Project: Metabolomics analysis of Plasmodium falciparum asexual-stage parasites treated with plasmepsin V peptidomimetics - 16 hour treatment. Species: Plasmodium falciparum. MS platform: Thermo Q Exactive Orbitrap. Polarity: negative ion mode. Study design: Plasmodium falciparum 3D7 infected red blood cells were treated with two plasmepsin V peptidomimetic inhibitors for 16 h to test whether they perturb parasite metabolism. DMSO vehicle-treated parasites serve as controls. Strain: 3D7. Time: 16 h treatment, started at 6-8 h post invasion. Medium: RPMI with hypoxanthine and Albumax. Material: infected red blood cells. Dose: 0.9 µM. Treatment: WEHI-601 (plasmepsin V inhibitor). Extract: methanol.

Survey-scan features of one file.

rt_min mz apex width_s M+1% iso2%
14.94 141.974 1.1e5 15 - -
14.94 115.004 7.8e4 14 - -
14.97 308.918 1.5e5 11 - -
14.97 309.897 1.2e5 12 - -
14.97 200.942 7.5e4 19 - -
14.98 487.100 1.9e5 12 - -
14.98 445.811 1.2e5 11 - -
14.98 267.072 8.7e4 10 - -
14.98 236.893 6.3e4 13 - -
15.00 269.942 2.5e5 11 - -
15.00 407.855 1.5e5 13 - -
15.00 264.929 1.3e5 11 - -
15.00 231.987 1.2e5 12 - -
15.00 116.946 1.1e5 11 - -
15.00 160.975 8.5e4 8 - -
15.00 88.040 8.1e4 12 - -
15.00 252.952 6.5e4 8 - -
15.00 236.908 6.4e4 9 - -
15.00 246.918 5.7e4 8 - -
15.02 116.975 1.3e5 10 - -
15.02 446.830 7.9e4 10 - -
15.02 545.766 5.6e4 10 - -
15.02 507.810 5.4e4 7 - -
15.03 346.875 2.2e5 10 - -
15.03 467.014 2.0e5 13 - -
15.03 363.864 9.7e4 9 - -
15.05 116.968 1.6e5 49 - -
15.05 116.968 1.1e5 44 - -
15.05 409.853 7.2e4 7 - -
15.05 244.893 5.8e4 5 - -
15.05 116.935 5.4e4 5 - -
15.06 334.033 2.5e5 13 10 -
15.06 102.056 1.1e5 15 - -
15.06 624.665 9.3e4 10 - -
15.06 616.639 7.1e4 7 - -
15.06 114.936 7.1e4 12 - -
15.08 182.931 1.0e5 28 - -
15.08 211.002 7.7e4 12 - -
15.08 409.945 5.8e4 14 - -
15.10 290.043 1.0e5 14 - -
15.10 247.985 7.4e4 10 - -
15.10 914.511 5.6e4 23 - -
15.11 139.984 1.6e5 14 - -
15.11 371.989 1.6e5 12 - -
15.11 239.077 8.3e4 11 - -
15.11 140.979 6.3e4 9 - -
15.11 693.622 5.2e4 9 - -
15.13 242.151 9.7e4 18 - -
15.13 656.664 8.5e4 9 - -
15.13 255.072 6.9e4 13 - -
15.13 936.557 6.1e4 5 - -
15.13 740.640 5.9e4 12 - -
15.14 243.099 1.6e5 15 - -
15.14 468.871 9.1e4 11 - -
15.14 226.967 9.1e4 12 - -
15.14 408.869 8.4e4 14 - -
15.14 607.685 6.7e4 15 - -
15.14 568.828 5.3e4 7 - -
15.16 210.029 6.6e4 5 - -
15.16 583.383 6.0e4 10 - -
15.16 370.913 5.9e4 9 - -
15.16 235.170 5.7e4 9 - -
15.17 437.777 1.9e5 56 - -
15.17 687.665 6.6e4 13 - -
15.17 430.915 5.6e4 11 - -
15.19 406.871 2.5e5 15 - -
15.19 138.941 1.7e5 101 - -
15.19 116.943 1.6e5 5 - -
15.19 362.881 1.5e5 10 - -
15.19 320.844 1.0e5 44 - -
15.19 270.957 7.9e4 10 - -
15.19 544.782 6.3e4 9 - -
15.19 706.741 6.2e4 10 - -
15.19 95.025 5.4e4 9 - -
15.21 368.915 2.0e5 15 - -
15.21 114.020 1.7e5 15 - -
15.21 420.800 7.7e4 10 - -
15.21 301.056 6.4e4 6 - -
15.22 308.913 1.6e5 11 - -
15.22 444.827 1.3e5 14 - -
15.22 506.827 1.2e5 14 - -
15.22 90.971 8.3e4 12 - -
15.22 875.561 5.7e4 10 - -
15.22 233.001 5.5e4 11 - -
15.22 508.826 5.3e4 10 - -
15.24 736.645 3.1e5 56 - -
15.24 116.951 2.0e5 31 - -
15.24 304.061 1.3e5 13 - -
15.24 244.893 6.8e4 6 - -
15.24 606.782 6.7e4 10 - -
15.24 302.858 6.6e4 8 - -
15.24 856.579 6.2e4 8 - -
15.24 490.305 5.6e4 9 - -
15.24 294.180 5.6e4 13 - -
15.24 145.051 5.5e4 7 - -
15.25 98.949 3.0e5 61 - -
15.25 378.770 1.4e5 48 - -
15.25 179.929 7.0e4 21 - -
15.25 757.620 6.8e4 10 - -
15.25 756.623 6.6e4 9 - -
15.27 241.093 1.7e5 18 - -
15.27 236.814 1.1e5 11 - -
15.27 693.623 6.9e4 13 - -
15.27 681.987 6.8e4 7 - -
15.29 160.927 1.3e5 10 - -
15.29 540.727 1.2e5 8 - -
15.29 236.822 9.5e4 10 - -
15.29 310.839 8.6e4 8 - -
15.29 298.070 7.1e4 8 - -
15.30 644.031 1.9e5 14 - -
15.30 116.947 1.9e5 15 - -
15.30 116.975 1.8e5 11 - -
15.30 302.534 1.6e5 13 - -
15.30 160.972 1.5e5 16 - -
15.30 402.814 1.2e5 5 - -
15.30 236.906 1.1e5 9 - -
15.30 258.038 1.0e5 12 - -
15.30 678.641 8.1e4 14 - -
15.30 198.924 5.9e4 12 - -
15.30 163.951 5.7e4 10 - -
15.30 740.640 5.7e4 10 - -
15.32 236.901 1.1e5 23 - -
15.32 236.829 7.2e4 16 - -
15.32 644.643 6.8e4 7 - -
15.32 154.937 6.3e4 12 - -
15.32 794.576 5.2e4 18 - -
15.33 214.049 3.0e5 14 - -
15.33 96.969 2.2e5 7 - -
15.33 456.752 7.7e4 10 - -
15.33 396.935 7.6e4 7 - -
15.33 346.056 7.4e4 10 - -
15.35 440.771 1.8e5 53 - -
15.35 141.974 1.5e5 8 - -
15.35 296.978 1.4e5 10 - -
15.35 812.557 1.2e5 42 - -
15.35 525.706 1.2e5 5 - -
15.35 687.665 9.3e4 5 - -
15.35 439.776 8.7e4 9 - -
15.35 570.651 7.4e4 13 - -
15.35 501.934 5.7e4 11 - -
15.36 134.970 1.4e5 68 - -
15.36 656.665 1.3e5 10 - -
15.36 298.994 1.3e5 12 - -
15.36 158.912 7.4e4 9 - -
15.36 488.749 6.6e4 9 - -
15.36 588.706 6.5e4 5 - -
15.36 237.124 6.2e4 8 - -
15.36 295.995 5.9e4 5 - -
15.38 337.821 2.7e5 56 - -
15.38 712.600 2.4e5 58 - -
15.38 463.978 2.0e5 21 - -
15.38 116.968 1.9e5 30 - -
15.38 160.963 1.5e5 47 - -
15.38 236.886 1.4e5 44 - -
15.38 358.800 1.2e5 33 - -
15.38 850.513 9.7e4 40 - -
15.38 487.751 9.4e4 24 - -
15.38 394.782 9.3e4 12 - -
15.38 160.968 8.2e4 22 - -
15.38 266.010 7.8e4 9 - -
15.38 116.978 6.4e4 10 - -
15.38 460.908 6.3e4 13 - -
15.38 626.664 6.2e4 12 - -
15.38 557.707 6.2e4 8 - -
15.38 875.556 6.1e4 9 - -
15.40 340.814 2.2e5 56 - -
15.40 97.984 1.8e5 8 - -
15.40 362.861 1.7e5 44 - -
15.40 606.686 1.5e5 10 53 -
15.40 276.854 1.3e5 35 - -
15.40 798.645 1.1e5 52 - -
15.40 296.824 1.1e5 18 - -
15.40 375.777 1.0e5 34 - -
15.40 587.708 1.0e5 7 - -
15.40 586.708 8.6e4 12 - -
15.40 113.024 8.2e4 11 - -
15.40 694.621 8.0e4 7 - -
15.40 434.737 8.0e4 13 - -
15.40 522.909 5.9e4 9 - -
15.41 240.857 3.2e5 56 - -
15.41 422.952 2.0e5 12 - -
15.41 506.729 1.2e5 26 - -
15.41 838.600 1.2e5 21 - -
15.41 814.555 1.1e5 22 - -
15.41 354.828 1.0e5 23 - -
15.41 339.820 8.2e4 7 - -
15.41 484.951 7.4e4 7 - -
15.43 598.731 3.5e5 55 - -
15.43 173.016 1.3e5 11 - -
15.43 555.709 1.1e5 49 - -
15.43 524.708 9.4e4 10 - -
15.43 560.865 6.9e4 6 - -
15.43 455.752 6.8e4 6 - -
15.44 676.643 3.2e5 53 - -
15.44 714.598 2.0e5 41 - -
15.44 698.689 1.8e5 58 - -
15.44 556.707 1.2e5 10 - -
15.44 486.752 1.2e5 19 - -
15.44 652.597 1.1e5 40 - -
15.44 775.601 1.1e5 23 - -
15.44 222.885 7.7e4 30 - -
15.44 227.202 6.7e4 42 - -
15.44 386.996 6.5e4 8 - -
15.46 392.784 2.6e5 53 - -
15.46 399.821 1.3e5 50 - -
15.46 706.643 9.7e4 13 68 -
15.46 640.684 9.5e4 21 - -
15.46 460.818 7.5e4 14 - -
15.46 705.643 6.8e4 18 - -
15.48 612.643 3.2e5 56 13 71
15.48 576.685 2.5e5 49 - -
15.48 199.909 2.0e5 63 - -
15.48 261.909 1.3e5 62 - -
15.48 700.687 1.1e5 23 - -
15.48 230.087 8.9e4 10 - -
15.48 526.361 7.8e4 7 - -
15.48 366.995 6.5e4 12 - -
15.48 444.816 6.4e4 7 - -
15.48 272.838 6.0e4 12 - -
15.49 206.947 2.9e5 16 - -
15.49 116.951 2.2e5 30 - -
15.49 344.859 1.1e5 11 - -
15.49 639.687 7.0e4 7 - -
15.49 210.882 6.7e4 12 - -
15.49 236.829 5.3e4 9 - -
15.51 242.895 3.5e5 68 - -
15.51 162.954 2.6e5 75 - -
15.51 244.903 1.8e5 13 - -
15.51 160.935 1.5e5 57 - -
15.51 236.836 1.4e5 7 - -
15.51 236.893 8.1e4 22 - -
15.51 806.601 6.6e4 26 - -
15.52 256.870 2.7e5 57 - -
15.52 267.039 2.4e5 16 - -
15.52 116.952 1.8e5 44 - -
15.52 774.601 1.8e5 41 - -
15.52 307.115 1.6e5 16 - -
15.52 605.687 1.5e5 10 - -
15.52 404.951 6.6e4 10 - -
15.52 713.600 5.6e4 6 - -
15.52 98.946 5.3e4 48 - -
15.54 836.602 1.5e5 48 - -
15.54 475.731 9.1e4 10 - -
15.54 737.644 8.1e4 33 - -
15.54 517.752 6.6e4 6 - -
15.54 115.976 5.8e4 27 - -
15.54 645.642 5.7e4 10 - -
15.55 738.642 2.1e5 46 - -
15.55 650.598 1.8e5 56 - -
15.55 575.687 1.5e5 11 - -
15.55 776.598 1.3e5 48 - -
15.55 334.126 1.2e5 13 - -
15.55 624.666 1.1e5 17 - -
15.55 625.664 1.1e5 7 - -
15.55 171.041 1.1e5 11 - -
15.55 890.468 8.7e4 8 - -
15.55 800.644 8.5e4 19 - -
15.55 478.727 8.2e4 9 - -
15.55 233.078 7.8e4 8 - -
15.55 936.556 6.4e4 18 - -
15.55 578.683 6.2e4 32 - -
15.55 926.424 6.2e4 11 - -
15.57 118.964 2.1e5 69 - -
15.57 537.731 1.9e5 44 - -
15.57 524.708 1.3e5 24 - -
15.57 293.831 9.5e4 31 - -
15.57 876.555 8.8e4 23 - -
15.57 657.665 8.6e4 9 - -
15.57 516.682 8.0e4 11 - -
15.57 724.623 8.0e4 25 - -
15.57 456.750 6.7e4 20 - -
15.57 1028.376 5.8e4 10 - -
15.59 500.772 2.7e5 53 - -
15.59 453.335 2.0e5 170 - -
15.59 224.166 1.6e5 125 - -
15.59 568.653 1.2e5 45 - -
15.59 616.639 5.9e4 11 - -
15.59 189.052 5.2e4 12 - -
15.60 131.083 1.4e5 14 - -
15.60 155.919 1.2e5 48 - -
15.60 557.375 7.7e4 13 - -
15.60 898.601 7.4e4 14 - -
15.60 202.901 5.8e4 6 - -
15.60 900.601 5.2e4 38 - -
15.62 299.865 1.4e5 53 - -
15.62 184.986 1.3e5 11 - -
15.62 505.730 1.3e5 10 - -
15.62 790.510 7.0e4 16 - -
15.62 716.597 6.1e4 16 - -
15.63 160.931 8.7e4 14 - -
15.63 239.968 8.2e4 11 - -
15.63 852.511 8.0e4 12 - -
15.63 312.000 6.5e4 5 - -
15.63 526.705 6.3e4 16 - -
15.63 177.968 5.9e4 9 - -
15.63 677.644 5.4e4 20 - -
15.63 307.080 5.3e4 7 - -
15.65 600.729 1.8e5 52 - -
15.65 212.044 1.2e5 15 - -
15.65 233.934 1.1e5 8 - -
15.65 626.664 7.2e4 15 - -
15.65 417.815 6.0e4 10 - -
15.67 160.002 3.1e5 16 - -
15.67 140.012 2.7e5 17 - -
15.67 379.860 1.7e5 11 - -
15.67 618.710 6.7e4 9 - -
15.67 467.773 5.5e4 8 - -
15.68 279.904 2.0e5 14 - -
15.68 782.544 1.1e5 13 25 -
15.68 141.991 1.0e5 16 - -
15.68 441.860 1.0e5 11 - -
15.68 579.774 5.7e4 10 - -
15.68 837.601 5.3e4 14 - -
15.70 556.372 2.5e5 16 - -
15.70 197.958 1.5e5 11 - -
15.70 241.948 1.1e5 14 - -
15.70 330.204 1.1e5 13 - -
15.70 479.816 1.0e5 12 - -
15.70 341.904 9.7e4 11 - -
15.70 182.932 8.0e4 19 - -
15.71 174.924 1.5e5 64 - -
15.71 90.971 8.6e4 35 - -
15.71 315.880 7.6e4 13 - -
15.73 229.012 2.1e5 20 - -
15.73 247.034 1.6e5 12 - -
15.73 236.836 1.1e5 6 - -
15.73 874.559 1.0e5 13 - -
15.73 236.894 7.7e4 4 - -
15.73 794.580 5.5e4 9 - -
15.74 483.185 9.8e4 9 - -
15.74 160.923 7.1e4 7 - -
15.74 725.622 6.3e4 11 48 -
15.76 116.975 1.5e5 11 - -
15.76 160.973 1.0e5 9 - -
15.76 655.667 9.1e4 11 - -
15.76 788.513 6.9e4 9 - -
15.76 507.728 6.9e4 5 - -
15.78 675.643 1.5e5 7 - -
15.78 525.707 1.2e5 11 54 -
15.78 687.666 8.7e4 6 - -
15.78 455.752 8.4e4 4 - -
15.78 752.554 8.3e4 44 - -
15.78 707.643 7.0e4 8 - -
15.78 912.513 6.0e4 10 - -
15.79 160.963 1.3e5 12 - -
15.79 236.886 1.1e5 7 - -
15.79 539.732 6.0e4 8 - -
15.81 116.969 1.8e5 18 - -
15.81 116.953 1.4e5 12 - -
15.81 750.558 1.3e5 11 - -
15.81 713.600 7.1e4 6 - -
15.81 756.623 6.4e4 9 - -
15.81 695.621 5.5e4 8 - -
15.81 643.645 5.3e4 13 - -
15.82 116.946 1.9e5 12 - -
15.82 160.927 1.3e5 17 - -
15.82 116.971 9.5e4 8 - -
15.82 814.554 8.9e4 16 - -
15.82 160.968 8.1e4 13 - -
15.82 645.641 5.8e4 13 - -
15.84 217.919 8.3e4 15 - -
15.84 888.469 7.0e4 14 - -
15.84 587.708 6.7e4 5 - -
15.84 594.665 5.5e4 9 - -
15.86 160.935 1.2e5 10 - -
15.87 100.986 7.3e4 11 - -
15.87 705.644 6.3e4 11 - -
15.89 661.636 6.8e4 5 - -
15.90 848.537 6.2e4 5 - -
15.90 523.718 5.4e4 7 - -
15.92 710.621 1.3e5 10 60 -
15.92 750.572 7.9e4 6 - -
15.92 643.655 6.7e4 4 60 -
15.94 572.706 2.0e5 10 - -
15.94 548.661 1.9e5 10 - -
15.94 672.663 1.4e5 12 - -
15.94 786.545 6.8e4 4 - -
15.94 185.112 5.4e4 9 - -
15.94 560.689 5.2e4 5 - -
15.94 236.902 5.2e4 5 - -
15.95 510.705 2.9e5 9 - -
15.95 610.664 1.5e5 9 - -
15.95 648.622 1.4e5 9 - -
15.95 784.558 9.2e4 7 - -
15.95 273.841 8.3e4 15 - -
15.95 468.715 7.6e4 11 - -
15.95 608.683 7.3e4 7 - -
15.95 884.514 5.3e4 5 - -
15.97 584.638 1.7e5 33 - -
15.97 748.582 1.1e5 9 - -
15.97 574.701 9.3e4 4 - -
15.97 746.597 8.5e4 10 - -
15.97 579.671 6.1e4 5 - -
15.97 886.503 5.7e4 4 - -
15.98 546.681 2.2e5 23 24 -
15.98 330.803 2.0e5 23 - -
15.98 412.747 1.9e5 22 - -
15.98 466.717 1.6e5 25 - -
15.98 502.692 1.5e5 22 - -
15.98 622.614 1.0e5 18 - -
